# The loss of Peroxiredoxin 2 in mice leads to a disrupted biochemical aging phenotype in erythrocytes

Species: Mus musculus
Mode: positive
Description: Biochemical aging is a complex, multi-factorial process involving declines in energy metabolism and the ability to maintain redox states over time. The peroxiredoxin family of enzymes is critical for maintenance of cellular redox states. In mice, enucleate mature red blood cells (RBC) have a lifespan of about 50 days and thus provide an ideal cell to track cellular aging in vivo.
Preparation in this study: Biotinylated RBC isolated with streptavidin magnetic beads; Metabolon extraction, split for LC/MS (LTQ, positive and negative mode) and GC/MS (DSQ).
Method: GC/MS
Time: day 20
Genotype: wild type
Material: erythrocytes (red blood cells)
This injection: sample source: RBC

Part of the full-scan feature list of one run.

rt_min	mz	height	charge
3.03	229.5	9.1e4	-
3.03	248.0	6.0e4	-
3.05	216.0	9.8e4	-
3.05	203.0	2.4e5	-
3.05	241.4	2.0e5	-
3.08	68.3	7.5e4	-
3.09	67.3	7.8e4	-
3.10	281.1	2.6e5	-
3.10	166.0	2.1e5	-
3.11	128.1	1.0e5	-
3.11	62.3	8.4e4	-
3.11	220.9	5.9e4	-
3.11	142.0	1.5e5	-
3.12	143.1	1.7e5	-
3.12	118.2	7.3e4	-
3.12	158.4	6.1e4	-
3.13	171.3	5.9e4	-
3.13	282.1	1.2e5	-
3.13	176.4	6.8e4	-
3.13	81.4	6.4e4	-
3.14	152.1	1.6e5	-
3.14	114.8	7.0e4	-
3.15	134.3	6.9e4	-
3.15	170.1	1.4e5	-
3.16	205.6	5.9e4	-
3.16	156.2	5.9e4	-
3.17	144.5	1.2e5	-
3.17	151.1	2.6e5	-
3.17	87.0	2.1e5	-
3.17	150.1	1.8e5	-
3.17	139.0	1.7e5	-
3.17	137.2	1.7e5	-
3.17	132.2	1.2e5	-
3.17	107.0	1.0e5	-
3.17	134.6	9.0e4	-
3.17	113.1	8.1e4	-
3.17	114.3	7.7e4	-
3.17	94.2	6.5e4	-
3.18	67.0	2.3e5	-
3.18	182.0	1.8e5	-
